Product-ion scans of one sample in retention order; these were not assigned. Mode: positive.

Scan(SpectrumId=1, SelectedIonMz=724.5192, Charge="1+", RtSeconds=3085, MZ=[184.011, 185.050, 325.134, 345.313, 397.202, 447.168, 468.381, 519.788, 536.417, 541.375, 576.641, 578.395, 599.658, 600.513, 626.598, 646.059, 665.589, 666.483, 688.333, 699.632, 701.357, 706.136, 707.033], i=[15, 24, 13, 35, 11, 26, 12, 22, 16, 12, 8, 31, 26, 7, 12, 16, 100, 61, 36, 24, 27, 8, 47])

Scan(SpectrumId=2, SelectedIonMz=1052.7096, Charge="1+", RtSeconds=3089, MZ=[329.058, 388.128, 419.277, 466.137, 478.063, 520.383, 576.732, 577.621, 611.759, 661.477, 780.555, 796.767, 801.101, 858.494, 859.263, 862.971, 881.503, 911.566, 959.123, 965.817, 992.405, 993.835, 1006.716, 1017.781, 1034.557, 1035.500, 1043.231, 1052.722], i=[11, 11, 14, 21, 11, 11, 8, 9, 8, 20, 42, 31, 8, 53, 10, 21, 11, 13, 28, 18, 37, 14, 28, 28, 37, 41, 25, 100])

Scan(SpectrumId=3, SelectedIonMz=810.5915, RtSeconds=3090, MZ=[184.007, 185.008, 219.268, 298.192, 371.359, 413.116, 413.892, 504.970, 523.477, 525.438, 527.068, 589.550, 603.778, 611.635, 622.735, 625.702, 691.597, 712.591, 723.508, 764.566, 780.501, 783.641, 790.310, 792.483, 793.180, 797.253], i=[100, 23, 5, 3, 3, 2, 6, 2, 3, 4, 12, 9, 4, 7, 4, 9, 4, 2, 10, 4, 4, 5, 3, 5, 9, 5])

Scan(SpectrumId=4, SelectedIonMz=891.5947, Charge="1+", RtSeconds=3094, MZ=[364.344, 365.313, 460.304, 464.332, 476.573, 523.378, 548.570, 566.584, 583.728, 597.427, 607.364, 630.933, 631.638, 689.656, 724.117, 753.443, 760.746, 779.703, 780.606, 793.499, 806.722, 831.447, 832.566, 863.377, 867.223, 873.128, 873.951, 874.803], i=[22, 25, 39, 32, 34, 31, 26, 38, 29, 36, 48, 27, 100, 27, 28, 26, 68, 25, 23, 32, 30, 70, 47, 76, 66, 32, 88, 55])

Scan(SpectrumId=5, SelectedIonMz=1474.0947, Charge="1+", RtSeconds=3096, MZ=[706.649, 714.566, 715.664, 716.656, 729.625, 730.733, 732.639, 741.362, 742.650, 746.675, 755.809, 758.614, 759.696, 760.714, 766.854, 772.810, 843.769, 899.764, 941.800, 1415.096], i=[3, 7, 11, 100, 3, 11, 5, 3, 12, 3, 2, 97, 12, 4, 3, 10, 2, 4, 13, 12])

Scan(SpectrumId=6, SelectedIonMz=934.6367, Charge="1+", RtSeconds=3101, MZ=[286.983, 319.132, 448.301, 526.457, 553.408, 566.289, 570.062, 593.511, 596.304, 616.726, 625.724, 628.298, 674.636, 678.453, 728.562, 752.280, 754.370, 767.246, 771.676, 788.811, 802.599, 830.978, 836.666, 874.681, 878.662, 890.905, 898.805, 916.824], i=[55, 17, 18, 41, 30, 26, 21, 40, 30, 19, 20, 29, 29, 22, 21, 25, 21, 20, 18, 16, 44, 34, 17, 100, 20, 34, 49, 25])

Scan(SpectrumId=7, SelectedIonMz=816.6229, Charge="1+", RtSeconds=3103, MZ=[184.081, 389.252, 506.448, 554.479, 630.590, 631.758, 674.773, 675.568, 712.803, 718.569, 756.920, 757.571, 760.628, 798.848, 799.698], i=[21, 5, 5, 6, 13, 57, 6, 84, 3, 100, 8, 37, 2, 14, 12])

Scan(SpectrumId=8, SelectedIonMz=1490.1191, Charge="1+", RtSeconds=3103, MZ=[732.578, 746.608, 758.616, 759.727, 772.585, 817.787, 915.651, 941.671, 1431.153], i=[95, 14, 100, 2, 15, 2, 5, 5, 5])

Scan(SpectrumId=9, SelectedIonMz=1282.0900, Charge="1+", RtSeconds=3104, MZ=[673.055, 701.064, 702.039, 886.827, 1263.331, 1264.547, 1265.149], i=[30, 100, 3, 2, 4, 13, 47])

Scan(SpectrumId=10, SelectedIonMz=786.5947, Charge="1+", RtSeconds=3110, MZ=[184.023, 185.023, 186.095, 503.233, 505.444, 727.591, 743.565, 768.699], i=[100, 17, 6, 10, 3, 4, 5, 3])

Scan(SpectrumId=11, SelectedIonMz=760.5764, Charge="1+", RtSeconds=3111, MZ=[183.991, 185.023, 185.997], i=[100, 26, 12])

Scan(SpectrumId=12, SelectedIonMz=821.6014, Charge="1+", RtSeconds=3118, MZ=[125.000, 184.073, 185.077, 238.084, 637.420, 638.428, 709.322, 723.535, 765.382, 766.382], i=[3, 100, 11, 4, 6, 45, 5, 3, 37, 10])

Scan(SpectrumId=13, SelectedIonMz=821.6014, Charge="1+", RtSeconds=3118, MZ=[183.986, 352.331, 490.416, 539.446, 550.488, 619.487, 633.508, 634.647, 636.626, 637.575, 638.467, 639.449, 640.160, 662.661, 663.584, 679.561, 691.646, 723.089, 723.689, 724.331, 762.491, 763.546, 765.495, 766.428, 775.564, 778.027, 803.617, 804.587], i=[36, 4, 6, 7, 10, 8, 5, 11, 7, 24, 100, 59, 4, 11, 12, 12, 5, 5, 29, 5, 28, 24, 68, 8, 10, 4, 15, 7])

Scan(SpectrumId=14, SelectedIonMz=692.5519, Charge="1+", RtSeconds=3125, MZ=[184.089, 185.138, 265.242, 324.190, 351.164, 353.183, 373.220, 428.263, 448.407, 450.439, 452.117, 523.322, 593.261, 594.915, 633.254, 637.471, 648.506, 649.779, 672.188, 673.808], i=[67, 79, 14, 62, 29, 68, 85, 56, 56, 73, 45, 50, 98, 57, 49, 88, 58, 100, 23, 28])

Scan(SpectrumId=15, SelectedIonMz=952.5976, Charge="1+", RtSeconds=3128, MZ=[177.091, 283.009, 370.307, 409.391, 508.138, 612.882, 631.426, 640.266, 662.374, 663.652, 670.350, 691.589, 692.667, 693.506, 758.623, 790.715, 797.356, 807.603, 839.553, 848.559, 853.089, 865.639, 868.554, 893.390, 919.763, 933.574, 934.199, 934.812], i=[13, 17, 17, 36, 11, 12, 23, 12, 20, 9, 33, 14, 87, 15, 100, 12, 13, 14, 12, 12, 17, 14, 23, 15, 13, 10, 12, 26])

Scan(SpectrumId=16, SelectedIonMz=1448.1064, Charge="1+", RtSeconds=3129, MZ=[690.606, 704.603, 716.562, 732.658, 758.628, 772.679, 873.689, 941.646, 1389.175], i=[85, 13, 3, 3, 100, 17, 4, 10, 5])

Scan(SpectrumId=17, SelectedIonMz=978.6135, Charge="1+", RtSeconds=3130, MZ=[248.109, 258.126, 268.285, 354.018, 355.991, 396.266, 561.649, 605.691, 609.265, 623.617, 634.595, 676.163, 678.741, 693.310, 713.806, 724.193, 779.408, 784.462, 816.468, 862.602, 918.772, 919.755, 934.718, 947.687, 957.391, 960.742, 961.863, 962.977], i=[31, 37, 23, 32, 83, 27, 48, 30, 25, 22, 29, 27, 22, 46, 35, 31, 27, 32, 32, 32, 42, 62, 77, 23, 33, 100, 79, 26])

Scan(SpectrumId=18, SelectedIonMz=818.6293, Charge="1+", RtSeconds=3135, MZ=[183.985, 184.872, 264.213, 314.367, 455.232, 462.298, 614.842, 631.457, 636.467, 646.523, 667.655, 673.000, 677.293, 680.144, 682.160, 719.655, 720.723, 759.614, 760.603, 775.774, 779.545, 800.666, 801.578], i=[100, 12, 19, 4, 8, 20, 9, 16, 25, 9, 7, 37, 19, 3, 3, 5, 49, 34, 9, 3, 24, 26, 34])

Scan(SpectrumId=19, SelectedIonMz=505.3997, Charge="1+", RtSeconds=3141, MZ=[134.903, 277.184, 291.177, 350.998, 419.407, 442.350, 448.358, 487.447, 490.564], i=[15, 62, 26, 33, 59, 75, 52, 60, 100])

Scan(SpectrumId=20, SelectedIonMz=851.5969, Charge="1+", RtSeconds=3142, MZ=[369.052, 511.251, 532.445, 555.379, 569.448, 584.392, 587.404, 591.594, 595.127, 641.286, 650.816, 666.594, 691.374, 709.765, 712.387, 728.395, 752.420, 753.554, 764.531, 765.562, 791.674, 792.743, 793.479, 809.597, 811.419, 833.626, 834.964, 842.139], i=[8, 8, 11, 9, 14, 8, 8, 17, 12, 8, 8, 100, 8, 14, 9, 10, 9, 82, 25, 11, 22, 64, 21, 8, 14, 37, 17, 12])

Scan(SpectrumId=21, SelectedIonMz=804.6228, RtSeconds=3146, MZ=[182.019, 184.072, 297.264, 315.120, 343.288, 461.957, 479.349, 481.225, 492.503, 495.569, 522.312, 535.357, 642.939, 659.581, 663.594, 681.559, 706.600, 743.614, 745.588, 761.486, 762.745, 774.445, 777.010, 778.649, 781.500, 783.107, 796.020], i=[2, 7, 2, 2, 5, 2, 4, 2, 2, 3, 13, 2, 7, 10, 3, 4, 5, 2, 26, 100, 2, 3, 2, 3, 4, 4, 3])

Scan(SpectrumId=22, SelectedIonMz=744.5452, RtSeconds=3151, MZ=[183.996, 185.096, 186.010, 377.349, 405.302, 463.227, 575.472, 598.501, 602.643, 619.585, 620.773, 645.625, 646.312, 647.620, 683.526, 684.540, 697.896, 701.474, 725.760, 726.606], i=[100, 11, 3, 5, 6, 6, 5, 7, 4, 19, 7, 14, 6, 8, 3, 67, 5, 6, 3, 4])

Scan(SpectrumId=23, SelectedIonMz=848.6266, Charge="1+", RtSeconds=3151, MZ=[121.075, 143.865, 184.073, 185.077, 207.999, 242.739, 254.902, 279.322, 374.128, 494.331, 496.369, 496.403, 505.848, 664.456, 665.439, 666.436, 706.130, 712.645, 790.379], i=[3, 3, 61, 4, 3, 3, 3, 3, 3, 4, 3, 3, 3, 4, 100, 5, 3, 3, 3])

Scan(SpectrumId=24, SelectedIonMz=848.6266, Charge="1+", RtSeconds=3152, MZ=[184.150, 184.931, 200.925, 203.175, 397.481, 463.157, 468.264, 507.243, 562.554, 563.201, 567.210, 605.681, 620.537, 627.329, 637.455, 663.417, 664.569, 665.552, 666.718, 678.389, 734.517, 751.687, 789.387, 790.381, 805.026, 817.613, 828.302, 830.406], i=[18, 7, 3, 8, 3, 5, 6, 3, 4, 3, 4, 5, 3, 3, 2, 3, 6, 100, 28, 5, 5, 5, 38, 8, 5, 15, 5, 3])

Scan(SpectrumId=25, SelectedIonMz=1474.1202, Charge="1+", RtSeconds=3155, MZ=[690.578, 691.536, 704.564, 705.604, 716.609, 717.596, 730.694, 742.623, 758.581, 759.627, 772.672, 784.587, 785.598, 798.675, 799.705, 873.596, 941.669, 967.762, 968.703, 1415.180, 1416.108], i=[83, 29, 14, 5, 32, 11, 4, 2, 29, 10, 4, 100, 43, 14, 5, 3, 2, 8, 4, 5, 6])

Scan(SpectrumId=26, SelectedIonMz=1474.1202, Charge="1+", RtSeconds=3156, MZ=[690.585, 704.633, 716.608, 730.677, 732.484, 758.624, 772.630, 782.699, 784.643, 785.476, 798.688, 873.772, 967.647, 1415.084], i=[84, 10, 32, 5, 2, 30, 5, 3, 100, 3, 16, 3, 10, 6])

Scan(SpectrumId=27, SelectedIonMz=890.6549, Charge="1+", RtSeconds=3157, MZ=[297.020, 405.325, 472.559, 533.864, 545.333, 548.611, 580.550, 595.492, 662.771, 676.483, 705.609, 707.459, 736.543, 741.862, 745.743, 746.527, 759.555, 761.804, 803.696, 808.538, 830.471, 831.629, 835.640, 844.682, 863.624, 865.275, 872.687, 876.462], i=[6, 5, 8, 6, 7, 16, 7, 9, 10, 5, 7, 16, 8, 6, 5, 6, 7, 5, 6, 5, 36, 100, 10, 9, 6, 5, 37, 7])

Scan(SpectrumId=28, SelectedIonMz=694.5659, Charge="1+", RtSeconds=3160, MZ=[184.073, 185.077, 186.077], i=[100, 29, 11])

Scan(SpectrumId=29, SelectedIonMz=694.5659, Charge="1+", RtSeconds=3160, MZ=[184.016, 185.005, 186.025], i=[100, 31, 12])

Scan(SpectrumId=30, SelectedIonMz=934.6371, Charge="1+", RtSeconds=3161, MZ=[287.227, 307.274, 307.991, 331.863, 389.058, 562.310, 565.252, 578.628, 579.563, 602.683, 652.319, 659.115, 734.635, 749.626, 773.572, 794.959, 832.338, 847.352, 874.739, 875.839, 878.046, 878.722, 879.578, 899.987, 916.826, 917.509, 925.492, 926.391], i=[5, 6, 7, 6, 8, 6, 8, 7, 10, 12, 7, 9, 5, 7, 9, 6, 8, 13, 28, 40, 14, 24, 100, 7, 35, 26, 8, 22])

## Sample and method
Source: Homo sapiens
Instrument: LTQ Orbitrap Velos
Time: 0 h
Extract: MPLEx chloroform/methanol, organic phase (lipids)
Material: cultured lung cells, lipid extract
Strain: Calu-3
Treatment: mock infection
Method: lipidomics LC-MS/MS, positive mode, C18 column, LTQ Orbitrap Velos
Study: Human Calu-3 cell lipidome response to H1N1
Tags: omics, lipidomics, H7N9
